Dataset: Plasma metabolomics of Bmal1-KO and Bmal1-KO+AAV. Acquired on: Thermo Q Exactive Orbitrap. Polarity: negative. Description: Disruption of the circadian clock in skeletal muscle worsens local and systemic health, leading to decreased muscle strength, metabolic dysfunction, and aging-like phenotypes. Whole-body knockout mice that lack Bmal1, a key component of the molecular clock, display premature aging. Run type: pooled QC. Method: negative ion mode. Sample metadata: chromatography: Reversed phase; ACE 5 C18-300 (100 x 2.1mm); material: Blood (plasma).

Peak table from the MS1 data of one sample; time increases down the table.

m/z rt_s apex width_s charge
310.163 643 9.0e4 3 1
157.051 643 2.6e4 51 -
253.144 643 3.1e4 3 -
247.118 643 3.0e4 3 -
181.087 644 1.3e5 4 1
294.953 644 3.7e4 50 -
228.132 644 2.4e4 3 -
203.129 644 5.8e4 4 1
213.075 644 1.9e4 24 -
309.093 644 1.9e4 3 -
168.030 644 1.3e5 7 1
241.144 644 1.3e5 11 -
241.106 644 1.2e5 4 1
273.170 644 3.5e4 4 1
197.154 644 2.8e4 10 -
295.116 644 1.9e4 4 -
179.071 645 2.5e4 4 -
119.947 645 3.5e4 45 -
179.107 645 2.2e4 3 -
449.275 645 3.2e4 3 1
374.906 645 3.0e4 47 -
285.171 645 2.9e4 5 1
198.040 645 2.9e4 3 -
171.028 645 2.3e4 46 -
582.880 646 2.7e4 50 -
129.019 646 2.4e4 52 -
240.928 646 2.2e4 48 -
207.066 646 2.1e4 4 -
339.181 647 8.4e4 3 1
385.186 647 5.5e4 3 1
92.007 647 8.8e4 12 -
375.158 647 2.4e4 2 -
446.905 648 4.1e4 49 1
247.118 648 3.4e4 3 -
223.097 649 4.0e4 3 1
259.191 649 2.5e4 5 -
335.075 649 2.4e4 3 -
199.097 649 6.9e4 5 1
125.097 650 3.3e4 5 -
169.087 650 1.4e5 4 1
271.155 650 9.3e4 3 1
154.996 650 2.4e4 51 -
237.074 650 2.2e4 4 -
170.944 650 4.0e4 49 -
285.171 652 3.1e4 4 1
241.070 652 1.9e4 5 -
452.923 652 9.1e4 49 -
173.082 652 9.0e4 5 1
141.092 653 2.0e4 10 -
588.897 653 4.1e4 49 -
249.964 653 2.2e4 48 -
510.881 653 2.1e4 47 -
238.931 654 6.1e4 49 -
96.969 654 3.3e4 9 -
190.991 654 1.9e4 27 -
229.050 655 3.3e4 3 -
308.916 655 1.9e4 47 -
146.966 656 5.7e4 44 -
135.971 656 2.1e4 48 -
225.149 656 8.4e4 4 1
378.918 656 6.9e4 50 -
164.927 656 6.2e4 53 -
362.940 656 3.4e4 50 -
442.893 656 2.5e4 47 -
223.097 657 9.7e4 3 1
166.924 657 2.3e4 51 -
165.055 658 6.7e4 3 1
167.108 658 2.4e4 4 -
384.935 658 1.2e5 49 -
211.097 658 7.1e4 3 1
183.139 658 1.9e4 3 -
169.123 658 1.3e5 3 1
213.113 658 1.1e5 3 1
281.101 658 3.1e4 3 -
656.885 658 2.0e4 46 -
304.914 658 1.9e4 50 -
181.976 659 2.1e4 48 -
207.051 659 2.5e4 51 -
520.910 660 6.0e4 49 -
310.931 660 7.2e4 51 -
142.996 660 4.6e4 49 -
162.077 660 2.4e4 52 -
193.926 660 2.4e4 51 -
175.959 660 6.2e4 190 -
83.036 660 3.9e4 48 -
239.129 660 2.7e4 7 -
253.106 660 2.1e4 5 -
514.893 661 3.7e4 48 -
185.006 661 2.1e4 50 -
394.890 662 1.9e4 49 -
96.969 662 3.6e4 75 -
243.123 662 2.0e4 3 -
638.063 663 2.9e4 2 -
197.118 663 2.9e4 5 -
570.076 663 5.1e4 4 -
394.178 663 3.7e4 4 -
496.072 663 3.2e4 4 -
267.122 663 2.1e4 4 -
300.132 663 1.2e5 3 1
356.085 663 4.9e4 3 -
344.979 663 2.4e4 2 -
285.171 664 5.0e4 2 -
361.101 664 3.9e4 2 -
424.073 664 3.3e4 4 -
499.242 664 2.9e4 2 -
234.158 664 2.3e4 52 -
314.101 664 1.2e5 3 -
344.119 664 1.0e5 3 1
502.089 664 9.1e4 4 1
428.084 664 7.8e4 3 -
266.116 664 7.1e4 3 -
316.121 664 5.7e4 4 -
804.384 664 4.3e4 2 -
382.088 664 4.2e4 2 -
989.524 664 4.2e4 2 1
545.238 664 4.1e4 2 -
257.175 664 3.5e4 3 -
144.045 664 2.9e4 1 -
273.170 664 2.8e4 7 -
287.149 664 2.4e4 2 -
276.145 664 1.0e5 3 -
619.243 664 9.0e4 2 1
326.127 664 1.7e5 3 1
736.397 664 1.3e5 2 1
342.152 664 6.5e4 4 -
98.995 664 5.5e4 3 -
541.227 664 2.4e4 1 -
84.081 664 1.5e5 3 -
314.183 664 1.3e5 3 1
376.069 664 4.6e4 3 -
480.095 664 2.5e4 2 -
687.231 665 4.3e4 2 -
412.107 665 4.0e4 3 -
418.280 665 2.5e4 1 -
156.269 665 7.3e4 2 -
155.862 665 6.3e4 3 -
564.059 665 2.3e4 3 -
368.119 665 2.1e4 3 -
92.007 665 1.0e5 14 -
440.263 665 8.1e4 2 -
183.102 665 4.8e4 3 -
93.007 665 4.7e4 21 -
328.138 665 3.0e4 4 -
706.051 665 1.9e4 2 -
185.118 666 1.3e5 4 1
272.111 666 2.1e4 3 -
323.108 666 3.6e4 3 -
253.106 666 2.6e4 4 -
171.102 666 1.1e5 6 1
297.047 666 5.6e4 3 1
239.091 667 2.0e4 10 -
397.220 667 8.2e4 3 1
226.027 667 2.0e4 12 -
209.037 668 4.8e4 28 -
301.165 668 2.3e4 4 -
207.102 669 1.5e5 4 1
271.116 669 2.6e4 3 -
166.924 669 2.1e4 81 -
319.114 669 4.1e4 3 -
269.140 670 2.3e4 3 -
92.006 670 8.0e4 2 -
104.954 670 7.7e4 221 -
251.092 670 3.9e4 3 1
209.081 670 2.2e4 4 -
93.007 671 3.8e4 3 -
219.106 671 2.0e4 5 -
176.960 672 2.6e4 103 -
271.155 672 2.6e4 8 -
287.186 672 2.6e4 3 1
468.896 673 2.0e4 139 -
84.990 673 4.0e4 210 -
287.222 673 2.3e4 3 -
245.139 673 2.0e4 9 -
256.192 673 2.6e4 3 -
183.102 674 3.1e4 7 -
397.220 674 1.1e5 3 1
465.207 674 2.1e4 3 -
181.976 674 2.0e4 174 -
449.275 674 2.9e4 4 1
243.123 674 2.4e4 4 -
241.106 675 6.0e4 5 1
241.144 675 1.4e5 3 1
152.035 675 2.2e4 7 -
92.007 675 8.4e4 5 -
283.153 675 4.9e4 3 1
170.944 675 4.5e4 177 -
269.139 675 1.9e4 3 -
201.149 675 8.9e4 3 1
93.007 675 4.1e4 6 -
162.077 675 2.5e4 214 -
92.007 677 7.9e4 2 -
127.113 677 1.9e4 5 -
316.049 678 1.9e4 3 -
381.132 678 1.2e5 3 1
237.030 678 3.9e4 4 -
291.085 678 2.2e4 4 -
297.047 678 2.0e4 3 -
181.087 679 1.3e5 4 -
315.046 679 1.1e5 4 -
294.953 679 3.4e4 154 -
